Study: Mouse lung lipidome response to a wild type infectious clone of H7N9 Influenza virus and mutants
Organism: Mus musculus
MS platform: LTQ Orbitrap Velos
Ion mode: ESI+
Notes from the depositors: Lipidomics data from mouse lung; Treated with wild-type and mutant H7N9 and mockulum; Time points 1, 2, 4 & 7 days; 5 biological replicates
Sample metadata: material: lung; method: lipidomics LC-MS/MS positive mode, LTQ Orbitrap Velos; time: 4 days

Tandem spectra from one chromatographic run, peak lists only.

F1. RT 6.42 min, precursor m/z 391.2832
1) 113.067/28
2) 148.969/100
3) 166.976/19
4) 261.183/19
5) 279.087/100
6) 279.693/6
7) 373.198/12

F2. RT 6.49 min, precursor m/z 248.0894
1) 165.032/6
2) 169.084/5
3) 173.996/4
4) 178.111/5
5) 189.075/7
6) 203.072/5
7) 203.998/17
8) 204.964/100
9) 218.947/4
10) 230.257/22
11) 231.199/8

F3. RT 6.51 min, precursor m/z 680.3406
1) 216.150/19
2) 341.418/11
3) 477.477/7
4) 495.407/53
5) 548.304/6
6) 564.484/8
7) 593.477/9
8) 609.209/4
9) 622.382/6
10) 648.396/10
11) 662.390/100
12) 663.378/8

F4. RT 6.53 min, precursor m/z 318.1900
1) 113.023/19
2) 273.139/8
3) 300.247/11
4) 301.131/100

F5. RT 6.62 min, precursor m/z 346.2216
1) 113.030/87
2) 283.122/7
3) 300.266/5
4) 301.119/100
5) 328.112/9
6) 329.172/10

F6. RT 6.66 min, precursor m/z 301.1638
1) 240.231/100
2) 283.203/5

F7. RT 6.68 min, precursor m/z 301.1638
1) 199.245/10
2) 213.120/6
3) 240.281/100
4) 241.137/12
5) 242.039/4
6) 243.140/6
7) 251.132/4
8) 255.250/5
9) 256.150/23
10) 259.181/7
11) 260.044/4
12) 269.192/6
13) 273.287/5
14) 283.230/54
15) 284.296/12

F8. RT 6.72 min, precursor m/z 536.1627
1) 149.044/52
2) 167.055/12
3) 221.084/11
4) 223.062/10
5) 239.094/5
6) 281.050/75
7) 299.061/100
8) 326.964/5
9) 341.017/10
10) 344.975/23
11) 359.028/15
12) 415.035/44

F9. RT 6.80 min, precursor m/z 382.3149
1) 103.026/100
2) 175.045/62
3) 319.187/13
4) 323.249/6
5) 337.194/41
6) 338.097/9
7) 339.104/12
8) 339.996/4
9) 346.227/4
10) 347.362/17
11) 364.344/46
12) 365.315/51

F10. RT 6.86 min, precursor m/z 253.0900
1) 147.118/4
2) 175.098/6
3) 193.090/8
4) 195.064/26
5) 197.166/7
6) 207.206/14
7) 211.016/40
8) 217.195/20
9) 225.251/6
10) 235.155/100

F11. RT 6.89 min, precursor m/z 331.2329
1) 185.057/100
2) 187.103/10
3) 199.075/20
4) 253.012/12
5) 255.010/8
6) 256.134/13
7) 313.181/7

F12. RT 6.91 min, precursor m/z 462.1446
1) 399.261/11
2) 417.244/9
3) 444.340/10
4) 445.137/100

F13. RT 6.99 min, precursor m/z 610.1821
1) 149.044/16
2) 221.083/26
3) 239.094/12
4) 266.997/4
5) 281.050/14
6) 285.009/30
7) 299.061/21
8) 344.975/4
9) 355.069/100
10) 400.983/11
11) 415.035/9
12) 418.995/6
13) 425.325/9

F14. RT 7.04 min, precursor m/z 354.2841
1) 103.062/100
2) 175.096/82
3) 309.198/6
4) 336.356/11
5) 337.243/42

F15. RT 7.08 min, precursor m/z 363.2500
1) 99.103/40
2) 149.051/13
3) 247.075/100
4) 265.164/16
5) 303.121/5
6) 305.176/4
7) 331.265/11
8) 345.227/28
9) 346.083/7

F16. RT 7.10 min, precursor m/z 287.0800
1) 176.992/100
2) 187.069/5
3) 205.072/8
4) 227.078/23
5) 242.179/10
6) 243.220/4
7) 245.017/8
8) 251.081/6
9) 252.246/6
10) 255.209/4
11) 269.204/37
12) 270.131/31

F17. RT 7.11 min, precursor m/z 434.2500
1) 98.984/6
2) 331.182/12
3) 390.256/100
4) 434.245/5

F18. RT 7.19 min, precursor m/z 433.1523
1) 215.127/9
2) 223.025/4
3) 245.079/10
4) 271.145/4
5) 275.126/5
6) 279.067/32
7) 289.082/4
8) 321.022/68
9) 322.882/23
10) 335.160/33
11) 377.122/100
12) 378.163/6
13) 388.212/11
14) 414.475/4
15) 415.286/19
16) 416.314/5

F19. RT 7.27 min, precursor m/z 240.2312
1) 126.131/8
2) 133.056/8
3) 155.190/5
4) 164.174/6
5) 181.112/16
6) 182.134/4
7) 184.139/12
8) 193.179/5
9) 194.235/21
10) 195.170/81
11) 196.101/6
12) 196.967/5
13) 198.972/11
14) 204.244/8
15) 208.760/4
16) 212.180/19
17) 216.943/4
18) 222.150/100
19) 223.133/20

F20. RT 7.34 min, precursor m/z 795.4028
1) 185.018/16
2) 187.038/10
3) 331.155/100
4) 609.295/36
5) 663.382/9
6) 777.255/5

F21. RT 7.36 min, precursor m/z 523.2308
1) 184.067/9
2) 324.327/11
3) 329.344/11
4) 338.419/10
5) 393.411/9
6) 403.135/15
7) 444.154/10
8) 447.309/15
9) 449.188/10
10) 460.392/36
11) 461.286/10
12) 462.296/10
13) 463.193/30
14) 465.223/72
15) 477.356/10
16) 479.399/17
17) 480.820/10
18) 487.313/19
19) 491.373/13
20) 504.439/18
21) 505.488/100
22) 506.602/37

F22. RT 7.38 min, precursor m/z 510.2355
1) 117.010/6
2) 181.025/4
3) 313.119/4
4) 321.027/7
5) 331.129/100
6) 369.181/13
7) 377.090/41
8) 387.192/52
9) 409.116/12
10) 433.152/92
11) 465.178/16

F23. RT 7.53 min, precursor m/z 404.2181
1) 100.128/6
2) 125.147/7
3) 183.097/6
4) 206.081/5
5) 215.124/5
6) 223.035/7
7) 243.102/6
8) 252.980/6
9) 265.050/8
10) 299.255/6
11) 319.208/8
12) 323.355/7
13) 325.288/11
14) 341.209/100
15) 343.938/12
16) 345.362/7
17) 359.215/71
18) 360.991/7
19) 369.332/7
20) 372.252/11
21) 386.173/38
22) 387.252/32

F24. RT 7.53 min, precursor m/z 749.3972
1) 110.096/4
2) 116.070/15
3) 185.127/100
4) 187.143/11
5) 199.143/6
6) 230.185/9
7) 285.227/5
8) 520.220/9
9) 603.294/5
10) 605.307/6
11) 617.310/4
12) 749.395/9

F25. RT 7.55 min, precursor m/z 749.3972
1) 185.101/44
2) 187.100/5
3) 230.251/7
4) 256.105/6
5) 285.227/12
6) 563.507/8
7) 564.444/9
8) 565.438/20
9) 603.297/62
10) 605.480/21
11) 609.367/13
12) 617.325/100
13) 619.355/6
14) 651.726/6
15) 674.465/39
16) 691.855/5
17) 692.517/16
18) 706.373/23
19) 717.441/6
20) 731.531/13

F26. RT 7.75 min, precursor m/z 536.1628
1) 149.044/53
2) 167.055/12
3) 221.083/11
4) 223.063/9
5) 239.093/5
6) 281.050/72
7) 299.060/100
8) 326.964/6
9) 341.016/10
10) 344.975/23
11) 359.027/15
12) 415.035/44

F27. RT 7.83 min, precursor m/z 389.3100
1) 85.046/15
2) 144.960/26
3) 146.017/8
4) 191.212/5
5) 192.126/8
6) 209.194/8
7) 210.161/9
8) 227.186/4
9) 228.120/5
10) 279.140/4
11) 311.244/16
12) 312.182/28
13) 329.172/22
14) 330.225/43
15) 331.219/5
16) 332.194/29
17) 333.070/100
18) 333.691/5
19) 344.270/12
20) 371.235/10
21) 372.191/7

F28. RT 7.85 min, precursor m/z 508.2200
1) 122.067/26
2) 270.256/5
3) 307.257/4
4) 365.177/8
5) 384.949/5
6) 409.267/7
7) 415.669/4
8) 418.395/5
9) 420.395/5
10) 421.325/53
11) 435.331/5
12) 445.308/19
13) 448.463/7
14) 462.049/8
15) 463.302/100
16) 472.175/8
17) 476.380/8
18) 479.949/6
19) 481.143/4
20) 489.514/10
21) 490.439/50
22) 491.343/27

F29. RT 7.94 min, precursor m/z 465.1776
1) 387.169/66
2) 409.088/27
3) 433.180/100
4) 447.330/5
5) 448.128/5

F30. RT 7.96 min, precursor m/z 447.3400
1) 149.023/6
2) 155.011/4
3) 259.013/7
4) 273.220/15
5) 335.042/14
6) 391.105/100

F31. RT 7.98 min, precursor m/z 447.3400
1) 99.131/9
2) 141.020/47
3) 148.944/8
4) 273.181/35
5) 289.049/76
6) 307.155/34
7) 311.295/8
8) 391.098/100
9) 411.327/5
10) 429.252/21
11) 430.166/10
12) 431.152/55

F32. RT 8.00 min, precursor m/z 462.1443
1) 387.322/6
2) 399.312/6
3) 406.196/16
4) 407.174/6
5) 417.153/8
6) 444.496/13
7) 445.175/100

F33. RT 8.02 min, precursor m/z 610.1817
1) 149.044/14
2) 221.083/26
3) 239.094/14
4) 266.998/4
5) 281.050/16
6) 285.008/26
7) 299.061/20
8) 355.068/100
9) 400.983/10
10) 415.034/9
11) 418.994/6
12) 425.324/7

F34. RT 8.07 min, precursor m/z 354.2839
1) 103.031/100
2) 175.009/75
3) 309.148/8
4) 336.235/10
5) 337.193/37

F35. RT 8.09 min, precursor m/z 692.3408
1) 173.107/7
2) 228.206/5
3) 507.607/15
4) 520.354/4
5) 534.381/7
6) 546.290/54
7) 548.375/10
8) 565.351/100
9) 617.464/12
10) 674.415/17
11) 675.380/4

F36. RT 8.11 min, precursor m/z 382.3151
1) 103.081/100
2) 175.083/70
3) 210.247/5
4) 220.124/4
5) 254.153/5
6) 301.264/5
7) 319.297/9
8) 322.074/9
9) 324.284/8
10) 337.238/57
11) 340.794/7
12) 346.147/9
13) 364.225/35
14) 365.219/29

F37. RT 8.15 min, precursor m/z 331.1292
1) 83.031/7
2) 174.981/40
3) 185.033/100
4) 187.132/11
5) 199.084/21
6) 227.020/4
7) 231.013/24
8) 253.002/20
9) 254.937/11
10) 256.151/15
11) 271.174/10
12) 274.984/54
13) 313.136/15

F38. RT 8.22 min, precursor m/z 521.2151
1) 123.077/8
2) 303.231/30
3) 345.039/8
4) 407.040/7
5) 439.954/8
6) 445.086/15
7) 447.345/9
8) 458.011/29
9) 458.933/16
10) 461.342/9
11) 463.234/12
12) 465.365/15
13) 466.026/12
14) 475.509/15
15) 476.267/27
16) 485.266/22
17) 486.907/9
18) 502.571/36
19) 503.395/100
20) 504.484/27
21) 505.131/23
22) 513.059/10

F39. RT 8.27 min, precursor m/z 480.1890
1) 151.094/4
2) 213.157/6
3) 290.309/5
4) 340.282/5
5) 348.198/6
6) 350.157/6
7) 359.072/6
8) 369.177/5
9) 417.097/17
10) 420.253/6
11) 434.859/10
12) 444.245/10
13) 451.074/5
14) 462.306/58
15) 463.228/100
16) 471.929/13

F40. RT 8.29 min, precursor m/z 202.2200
1) 142.090/100
2) 143.061/6
3) 146.184/20
4) 156.013/4
5) 160.044/6
6) 160.966/28
7) 162.002/7
8) 184.043/30
9) 185.159/72

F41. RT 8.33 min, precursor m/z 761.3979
1) 199.043/10
2) 201.071/26
3) 242.092/10
4) 520.277/4
5) 576.648/6
6) 615.315/11
7) 617.339/52
8) 619.341/100

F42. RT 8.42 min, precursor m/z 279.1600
1) 149.009/20
2) 167.074/6
3) 195.213/4
4) 205.030/100
5) 223.149/7
6) 243.237/9
7) 251.152/13
8) 261.238/37
9) 262.237/5

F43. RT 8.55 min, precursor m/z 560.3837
1) 239.210/14
2) 277.153/12
3) 313.249/10
4) 316.392/12
5) 338.093/11
6) 365.117/11
7) 388.441/12
8) 414.306/12
9) 439.281/11
10) 470.356/10
11) 479.425/30
12) 486.474/18
13) 487.487/32
14) 497.362/86
15) 500.302/13
16) 515.398/94
17) 517.039/15
18) 524.180/14
19) 525.208/16
20) 542.363/100
21) 543.354/59
22) 560.386/38

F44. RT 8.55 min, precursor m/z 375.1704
1) 263.046/100
2) 319.108/85
3) 375.171/18

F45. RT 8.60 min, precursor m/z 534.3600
1) 375.172/8
2) 376.174/41
3) 377.177/53
4) 431.232/4
5) 432.236/41
6) 433.239/100
7) 488.301/11
8) 489.302/82
9) 534.359/33

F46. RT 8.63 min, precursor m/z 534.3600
1) 432.297/11
2) 433.278/20
3) 488.375/33
4) 489.358/100

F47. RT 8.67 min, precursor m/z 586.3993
1) 351.238/5
2) 373.655/4
3) 431.191/10
4) 446.357/4
5) 487.270/100
6) 487.910/8
7) 505.183/6
8) 523.321/17
9) 526.391/22
10) 528.176/5
11) 541.369/12
12) 542.898/7
13) 545.384/6
14) 554.464/5
15) 568.313/17
16) 569.417/21

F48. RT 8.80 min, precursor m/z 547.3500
1) 341.166/6
2) 362.066/6
3) 371.240/6
4) 405.349/5
5) 431.347/5
6) 432.209/7
7) 447.271/4
8) 448.303/11
9) 487.423/54
10) 488.343/18
11) 489.465/10
12) 491.220/5
13) 501.155/5
14) 502.264/50
15) 515.194/47
16) 528.745/7
17) 529.492/47
18) 530.463/100

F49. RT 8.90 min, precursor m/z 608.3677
1) 216.208/13
2) 270.202/13
3) 343.359/12
4) 423.334/26
5) 430.151/11
6) 463.290/12
7) 467.538/17
8) 478.394/28
9) 510.431/51
10) 511.455/10
11) 526.767/14
12) 533.575/10
13) 545.307/25
14) 549.232/24
15) 550.398/32
16) 552.241/29
17) 563.235/55
18) 564.300/11
19) 565.375/11
20) 572.284/19
21) 590.627/100
22) 591.512/63

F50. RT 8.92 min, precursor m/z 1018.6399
1) 345.101/4
2) 530.245/6
3) 531.296/75
4) 532.330/100
5) 664.210/4
6) 690.054/7
7) 806.322/5
8) 848.392/9
9) 856.060/5
10) 871.548/7
11) 875.380/4
12) 878.584/19
13) 909.642/5
14) 926.355/6
15) 930.378/12
16) 931.592/10
17) 933.519/28
18) 963.568/8
19) 982.269/5
20) 996.204/15
21) 1000.583/14

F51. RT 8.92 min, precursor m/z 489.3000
1) 320.110/6
2) 321.114/8
3) 375.172/10
4) 376.174/64
5) 377.177/100
6) 432.236/9
7) 433.239/32

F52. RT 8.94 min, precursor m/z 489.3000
1) 376.187/7
2) 377.154/11
3) 432.247/30
4) 433.219/100

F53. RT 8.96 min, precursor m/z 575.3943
1) 246.247/8
2) 315.122/9
3) 319.182/12
4) 404.368/12
5) 432.329/10
6) 433.166/7
7) 454.267/22
8) 472.967/10
9) 477.461/11
10) 487.330/29
11) 488.383/88
12) 501.553/11
13) 519.350/12
14) 529.658/9
15) 530.459/100
16) 531.507/7
17) 537.828/7
18) 539.416/9
19) 543.346/8
20) 557.414/18
21) 558.411/22
22) 560.227/8

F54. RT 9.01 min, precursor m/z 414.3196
1) 109.075/5
2) 111.112/5
3) 123.098/6
4) 137.055/5
5) 144.994/14
6) 193.127/20
7) 211.111/38
8) 217.182/10
9) 235.169/9
10) 337.169/5
11) 351.252/10
12) 355.241/35
13) 369.167/100
14) 396.317/5
15) 397.265/10

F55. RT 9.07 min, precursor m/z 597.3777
1) 323.212/36
2) 355.173/24
3) 457.283/26
4) 471.326/31
5) 472.947/21
6) 476.026/21
7) 516.421/21
8) 524.558/20
9) 531.413/42
10) 534.465/52
11) 537.311/21
12) 539.511/36
13) 541.194/27
14) 547.624/22
15) 552.443/51
16) 556.205/22
17) 562.144/18
18) 566.497/21
19) 570.365/26
20) 579.291/100
21) 580.345/31
22) 588.579/22

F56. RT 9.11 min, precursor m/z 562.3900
1) 195.078/4
2) 385.256/5
3) 461.370/5
4) 477.296/4
5) 487.324/100
6) 488.324/7
7) 489.345/9
8) 504.178/5
9) 506.393/5
10) 517.335/30
11) 520.719/6
12) 544.317/23
13) 545.393/16

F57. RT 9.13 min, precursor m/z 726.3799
1) 336.392/25
2) 364.245/46
3) 421.340/29
4) 532.296/49
5) 540.456/23
6) 541.499/46
7) 582.418/17
8) 585.449/17
9) 605.316/32
10) 627.361/24
11) 628.600/77
12) 634.296/21
13) 639.316/25
14) 645.593/23
15) 663.269/26
16) 666.237/33
17) 667.561/25
18) 668.382/69
19) 682.402/40
20) 690.255/73
21) 708.533/100
22) 724.583/19

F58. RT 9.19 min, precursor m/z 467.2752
1) 184.126/5
2) 313.287/5
3) 375.380/4
4) 404.311/5
5) 407.118/11
6) 409.300/6
7) 421.354/7
8) 422.337/5
9) 449.265/100
10) 450.131/21
11) 458.865/5

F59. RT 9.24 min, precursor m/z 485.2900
1) 291.190/13
2) 297.270/10
3) 315.225/20
4) 317.372/11
5) 351.157/9
6) 359.215/24
7) 369.352/17
8) 381.216/11
9) 393.790/15
10) 395.359/24
11) 396.369/49
12) 422.284/52
13) 425.145/19
14) 427.395/10
15) 429.195/100
16) 440.308/51
17) 443.039/10
18) 449.122/13
19) 457.407/13
20) 467.223/56
21) 468.461/91
22) 476.582/10

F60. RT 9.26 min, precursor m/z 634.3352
1) 141.064/6
2) 494.224/5
3) 506.226/29
4) 520.242/59
5) 529.328/5
6) 532.325/9
7) 536.553/5
8) 551.275/28
9) 565.267/96
10) 566.293/9
11) 589.327/6
12) 603.395/5
13) 617.432/100

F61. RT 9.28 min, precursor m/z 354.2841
1) 103.065/100
2) 175.022/79
3) 309.262/5
4) 336.358/9
5) 337.201/37

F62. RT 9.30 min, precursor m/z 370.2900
1) 85.045/10
2) 191.146/12
3) 209.161/15
4) 227.093/5
5) 307.243/4
6) 311.247/100
7) 312.284/6
8) 325.341/13
9) 329.060/12
10) 352.267/9
11) 353.229/8

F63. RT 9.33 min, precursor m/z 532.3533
1) 375.170/55
2) 376.174/100
3) 431.233/27
4) 432.236/90
5) 488.298/33
